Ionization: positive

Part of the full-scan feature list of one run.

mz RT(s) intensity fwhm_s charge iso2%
112.020 391 3.2e1 14 - -
102.094 391 2.9e1 12 - -
275.881 391 4.1e0 4 - -
185.991 392 2.2e1 6 - -
100.512 392 1.7e1 9 - -
115.967 392 1.6e1 4 - -
142.968 392 8.7e0 5 - -
114.972 393 7.4e0 4 - -
169.984 393 1.4e1 4 - -
111.519 394 7.1e0 6 - -
771.207 394 4.1e0 4 - -
186.963 394 3.6e1 4 - -
112.966 394 1.6e1 4 - -
158.006 395 9.1e0 5 - -
111.080 395 4.1e0 4 - -
803.292 396 6.1e0 3 - -
130.974 396 4.3e1 7 - -
182.989 396 2.8e1 7 - -
111.988 396 2.2e1 7 - -
111.524 396 9.2e0 4 - -
130.012 397 7.1e0 4 - -
155.002 398 4.0e1 4 - -
110.019 399 2.3e1 4 - -
111.529 399 1.2e1 4 - -
158.006 399 1.1e1 2 - -
100.510 400 1.7e1 7 - -
303.889 400 8.1e0 3 - -
182.992 400 2.6e1 4 - -
115.970 400 1.9e1 8 - -
112.022 401 2.9e1 9 - -
241.896 401 1.5e1 8 - -
102.020 401 6.7e0 3 - -
149.964 401 6.1e0 5 - -
113.020 402 5.9e0 6 - -
155.008 402 3.7e1 3 1 -
185.991 403 1.9e1 7 - -
114.976 403 1.2e1 2 - -
169.983 403 1.3e1 5 - -
139.991 404 1.3e1 8 - -
111.519 404 1.2e1 4 - -
186.966 405 3.9e1 4 - -
201.014 405 3.3e1 13 - -
165.986 405 8.1e0 3 - -
259.922 405 5.1e0 4 - -
186.961 406 3.0e1 3 - -
100.012 406 5.1e0 6 - -
117.933 407 5.1e0 7 - -
127.972 407 5.1e0 4 - -
111.986 408 2.4e1 5 - -
100.511 408 1.8e1 7 - -
111.524 409 1.1e1 11 - -
102.096 409 3.4e1 19 - -
143.965 409 1.3e1 2 - -
115.968 410 1.8e1 10 - -
112.970 410 1.6e1 6 - -
259.901 410 8.1e0 3 - -
130.008 410 6.4e0 4 - -
186.969 410 3.6e1 4 - -
156.961 410 5.9e0 6 - -
850.465 412 4.1e0 4 - -
114.976 412 1.0e1 6 - -
158.006 414 1.5e1 6 - -
201.015 415 3.3e1 8 - -
111.986 415 2.2e1 5 - -
102.017 415 6.5e0 5 - -
138.982 416 5.1e0 5 - -
100.514 417 1.6e1 9 - -
113.021 417 9.1e0 7 - -
599.312 418 3.7e1 6 - -
114.974 418 1.0e1 7 - -
111.989 419 2.1e1 4 - -
600.316 419 8.1e0 4 - -
100.510 420 1.6e1 4 - -
143.966 420 1.3e1 8 - -
102.094 421 2.5e1 3 - -
145.929 422 8.1e0 4 - -
111.526 422 8.1e0 5 - -
186.968 423 3.3e1 11 - -
169.979 423 1.6e1 3 - -
111.520 423 8.1e0 9 - -
102.035 423 7.1e0 4 - -
241.888 424 1.4e1 7 - -
101.071 424 4.4e0 5 - -
186.961 425 3.4e1 12 - -
528.169 425 3.0e1 3 - -
303.901 425 7.1e0 4 - -
111.987 426 2.7e1 5 - -
115.970 426 2.1e1 20 - -
236.949 426 4.2e0 3 - -
200.003 427 6.1e0 6 - -
102.015 427 5.1e0 5 - -
383.164 427 3.4e1 4 - -
149.140 427 2.6e1 4 - -
307.095 427 2.0e1 6 - -
159.119 428 1.5e1 5 - -
117.960 428 1.4e1 6 - -
235.177 428 1.4e1 3 - -
266.074 428 2.6e1 8 - -
102.096 428 2.2e1 5 - -
139.995 428 1.3e1 7 - -
107.081 428 8.1e0 5 - -
133.104 428 8.1e0 2 - -
139.972 429 1.4e1 4 - -
208.951 429 7.7e0 3 - -
110.524 429 5.1e0 5 - -
140.949 430 5.4e0 4 - -
156.970 430 4.9e0 4 - -
159.981 430 1.4e1 4 - -
126.963 430 6.2e0 6 - -
155.002 431 3.5e1 4 - -
143.967 431 1.4e1 7 - -
176.975 431 5.1e0 4 - -
112.019 432 4.0e1 41 - -
201.016 432 3.2e1 5 - -
185.993 432 1.8e1 5 - -
149.141 432 9.1e0 5 - -
364.140 433 3.6e1 3 - -
497.147 433 1.3e1 4 - -
171.991 433 1.1e1 5 - -
142.962 433 1.1e1 6 - -
112.961 433 9.7e0 4 - -
676.244 433 4.1e0 4 - -
381.158 433 4.1e0 3 - -
111.986 435 1.8e1 5 - -
186.965 435 3.5e1 6 - -
527.168 435 3.4e1 4 - -
138.988 435 6.6e0 4 - -
131.972 436 6.1e0 5 - -
201.012 437 2.8e1 3 - -
158.008 437 9.1e0 2 - -
102.030 437 7.1e0 3 - -
528.161 437 1.2e1 3 - -
114.976 437 1.1e1 4 - -
112.524 437 9.7e0 2 - -
110.519 437 8.1e0 9 - -
112.964 438 1.2e1 4 - -
159.972 438 1.5e1 5 - -
112.519 440 1.1e1 4 - -
111.966 440 6.1e0 5 - -
140.960 440 6.3e0 5 - -
102.512 441 4.7e0 9 - -
111.989 441 2.4e1 9 - -
226.184 442 7.1e0 5 - -
110.020 442 2.2e1 6 - -
112.522 442 6.1e0 4 - -
102.095 443 3.0e1 11 - -
100.013 443 5.1e0 6 - -
115.974 444 1.9e1 3 - -
185.984 444 1.5e1 3 - -
144.981 444 8.3e0 4 - -
182.990 444 3.4e1 5 - -
101.074 444 5.1e0 10 - -
201.012 445 3.1e1 9 - -
137.975 445 6.6e0 4 - -
126.953 446 6.1e0 3 - -
140.957 446 6.1e0 5 - -
130.971 448 4.2e1 18 - -
241.891 448 1.2e1 4 - -
285.077 448 8.2e0 4 - -
169.984 449 1.9e1 10 - -
323.097 449 1.2e1 2 - -
161.978 449 4.1e0 3 - -
143.966 450 1.8e1 4 - -
117.945 450 7.1e0 6 - -
110.022 450 2.7e1 24 - -
159.977 450 1.7e1 5 - -
303.893 451 1.0e1 4 - -
114.973 451 9.1e0 6 - -
186.964 451 3.3e1 13 - -
117.970 451 8.1e0 10 - -
100.014 451 6.1e0 2 - -
1461.454 451 4.1e0 2 - -
279.110 452 5.1e0 4 - -
353.237 452 4.2e1 4 - -
201.012 452 3.9e1 4 - -
126.963 452 7.1e0 2 - -
149.137 453 2.5e1 3 - -
133.105 453 6.1e0 3 - -
186.967 454 2.8e1 3 - -
111.987 454 2.5e1 10 - -
113.023 454 9.1e0 3 - -
716.424 454 6.1e0 7 - -
130.013 454 5.1e0 4 - -
389.175 454 1.3e1 4 - -
112.968 455 1.4e1 3 - -
102.012 455 5.8e0 6 - -
114.974 456 8.1e0 5 - -
115.971 457 1.9e1 4 - -
180.999 457 5.1e0 5 - -
182.997 457 3.1e1 3 - -
100.511 457 2.1e1 17 - -
296.246 458 1.2e1 5 - -
137.138 458 2.0e1 4 - -
177.130 458 6.2e0 5 - -
135.119 459 2.4e1 5 - -
133.108 459 2.3e1 4 - -
109.105 459 6.1e0 2 - -
268.079 459 2.4e1 5 - -
267.083 460 1.1e1 4 - -
107.083 460 8.9e0 7 - -
153.011 460 5.1e0 3 - -
295.239 460 4.4e1 4 - -
133.100 460 1.7e1 4 - -
121.107 460 1.5e1 4 - -
297.113 460 9.5e0 5 - -
112.961 460 8.1e0 5 - -
112.520 461 9.1e0 8 - -
236.948 461 6.1e0 4 - -
115.968 461 1.7e1 7 - -
100.513 462 1.9e1 12 - -
113.017 463 6.1e0 3 - -
273.089 463 1.5e1 4 - -
114.976 464 1.1e1 4 - -
110.020 464 1.9e1 5 - -
169.983 464 1.6e1 3 - -
111.977 464 1.4e1 5 - -
310.106 464 9.1e0 7 - -
162.139 465 2.0e1 5 - -
112.962 465 1.4e1 4 - -
199.986 465 5.1e0 3 - -
111.989 465 1.8e1 6 - -
102.036 465 6.1e0 10 - -
159.969 466 1.0e1 5 - -
171.998 466 1.5e1 5 - -
391.288 467 4.1e0 5 - -
155.006 468 3.6e1 4 - -
102.015 468 6.1e0 3 - -
145.934 469 7.5e0 4 - -
110.522 469 4.1e0 6 - -
185.991 469 1.6e1 4 - -
112.520 470 7.1e0 7 - -
241.893 470 1.2e1 6 - -
143.963 471 1.6e1 4 - -
145.960 471 8.1e0 4 - -
110.022 471 2.7e1 22 - -
179.147 471 5.1e0 3 - -
681.289 471 4.8e0 4 - -
243.890 472 5.1e0 9 - -
102.012 472 4.1e0 5 - -
128.955 472 4.2e1 5 - -
641.250 472 1.1e1 4 - -
680.280 473 1.6e1 7 - -
143.967 473 1.3e1 9 - -
113.016 473 8.1e0 10 - -
182.987 473 3.8e1 16 1 -
155.007 473 3.6e1 7 - -
125.979 473 6.5e0 4 - -
685.263 473 5.1e0 4 - -
576.226 474 8.1e0 4 - -
640.259 474 1.6e1 4 - -
185.992 475 1.8e1 4 - -
115.971 475 1.8e1 3 - -
159.969 475 9.6e0 6 - -
156.995 475 9.2e0 4 - -
186.964 476 4.3e1 24 - -
126.968 476 4.1e0 4 - -
299.245 477 1.3e1 8 - -
172.000 477 9.3e0 7 - -
159.972 477 8.1e0 4 - -
145.948 478 1.4e1 5 - -
258.239 478 6.1e0 2 - -
137.991 478 5.1e0 3 - -
165.990 479 1.2e1 3 - -
110.521 479 5.1e0 5 - -
111.521 480 1.3e1 3 - -
641.246 480 6.1e0 3 - -
155.007 480 4.0e1 3 - -
159.969 481 1.0e1 4 - -
112.956 481 7.1e0 3 - -
513.297 482 9.1e0 3 - -
110.524 482 4.1e0 2 - -
130.014 482 7.1e0 8 - -
117.969 483 8.1e0 3 - -
636.240 483 5.1e0 3 - -
201.016 484 3.6e1 25 - -
111.525 484 1.5e1 7 - -
100.013 485 1.0e1 3 - -
155.001 486 4.1e1 7 - -
110.531 486 6.1e0 3 - -
112.956 487 9.1e0 3 - -
165.989 487 6.1e0 5 - -
112.523 487 8.1e0 4 - -
171.999 488 1.0e1 5 - -
185.989 489 2.0e1 5 - -
114.973 489 8.1e0 8 - -
115.968 491 1.6e1 6 - -
125.965 491 6.1e0 4 - -
117.966 491 8.1e0 2 - -
155.003 492 4.1e1 7 - -
128.958 493 4.1e1 13 - -
182.990 493 3.5e1 5 - -
145.938 493 1.1e1 4 - -
242.895 493 6.1e0 4 - -
112.961 493 1.0e1 3 - -
111.985 494 1.4e1 5 - -
184.993 494 1.2e1 4 - -
149.030 495 5.1e0 4 - -
113.021 495 7.2e0 6 - -
110.022 496 2.9e1 12 - -
143.965 496 1.6e1 10 - -
110.524 496 4.9e0 4 - -
111.990 497 2.1e1 10 - -
149.955 497 1.0e1 4 - -
169.985 497 1.9e1 6 - -
100.014 497 7.1e0 7 - -
201.016 498 3.5e1 11 - -
111.523 498 1.5e1 12 - -
112.962 498 1.4e1 4 - -
186.966 498 3.5e1 4 - -
107.070 499 5.1e0 5 - -
115.972 500 2.1e1 5 - -
185.992 500 1.9e1 7 - -
228.196 500 1.6e1 4 - -
102.096 500 2.6e1 17 - -
169.982 500 2.0e1 3 - -
100.512 502 2.3e1 22 - -
145.978 502 6.0e0 6 - -
113.020 502 1.0e1 8 - -
112.970 502 7.1e0 3 - -
126.961 502 6.1e0 3 - -
139.994 504 2.5e1 7 - -
137.986 504 6.8e0 3 - -
169.982 505 1.7e1 2 - -
112.965 505 1.2e1 4 - -
186.966 506 4.2e1 9 - -
115.969 506 2.2e1 5 - -
158.010 506 1.2e1 11 - -
112.520 506 1.0e1 4 - -
121.123 506 6.1e0 3 - -
182.986 507 3.8e1 4 - -
139.989 507 2.7e1 7 - -
145.940 508 1.0e1 7 - -
114.972 508 9.3e0 9 - -
176.985 508 4.1e0 4 - -
169.977 508 1.0e1 3 - -
144.998 508 4.7e0 4 - -
100.512 509 2.6e1 12 - -
185.990 509 2.0e1 7 - -
171.999 509 1.3e1 5 - -
112.970 510 1.3e1 4 - -
182.992 510 3.6e1 8 - -
100.012 510 8.1e0 7 - -
243.896 510 7.1e0 6 - -
159.968 512 1.4e1 4 - -
186.961 512 3.6e1 10 - -
140.952 512 4.4e0 5 - -
138.981 513 4.1e0 4 - -
110.022 513 3.1e1 15 - -
172.000 513 1.2e1 3 - -
141.003 513 1.2e1 3 - -
128.960 514 4.4e1 5 - -
143.963 515 1.7e1 4 - -
147.976 515 6.1e0 5 - -
171.158 515 4.9e0 4 - -
102.015 516 7.1e0 4 - -
111.983 517 1.6e1 4 - -
156.974 517 7.9e0 3 - -
155.004 517 3.8e1 5 - -
139.989 517 2.4e1 5 - -
100.512 518 2.3e1 22 - -
115.970 518 2.1e1 6 - -
201.015 519 2.6e1 3 - -
143.969 519 1.3e1 3 - -
141.001 519 8.7e0 6 - -
102.098 520 1.9e1 5 - -
130.016 520 6.1e0 3 - -
100.017 520 6.1e0 5 - -
101.015 520 5.1e0 5 - -
113.016 520 9.1e0 5 - -
102.511 520 7.1e0 4 - -
110.523 520 7.1e0 7 - -
117.963 521 6.1e0 2 - -
102.035 522 8.2e0 3 - -
102.096 522 2.2e1 39 - -
111.525 522 1.8e1 13 - -
143.964 522 1.4e1 4 - -
144.983 522 6.1e0 4 - -
112.964 523 1.1e1 4 - -
115.969 524 1.8e1 7 - -
100.014 524 6.0e0 3 - -
241.893 524 1.6e1 5 - -
124.961 526 7.1e0 5 - -
274.889 526 5.1e0 3 - -
155.004 526 3.9e1 5 - -
186.965 526 3.2e1 9 - -
182.988 528 3.5e1 4 - -
241.888 528 2.1e1 4 - -
158.009 528 1.3e1 3 - -
140.953 528 1.0e1 6 - -
126.963 528 5.1e0 4 - -
171.995 530 1.1e1 5 - -
111.525 531 1.2e1 5 - -
182.993 532 3.0e1 4 - -
138.982 532 6.1e0 2 - -
112.522 533 1.3e1 5 - -
117.970 533 1.1e1 3 - -
114.968 534 1.3e1 3 - -
140.999 534 1.3e1 3 - -
208.949 534 4.1e0 4 - -
111.986 535 2.2e1 6 - -
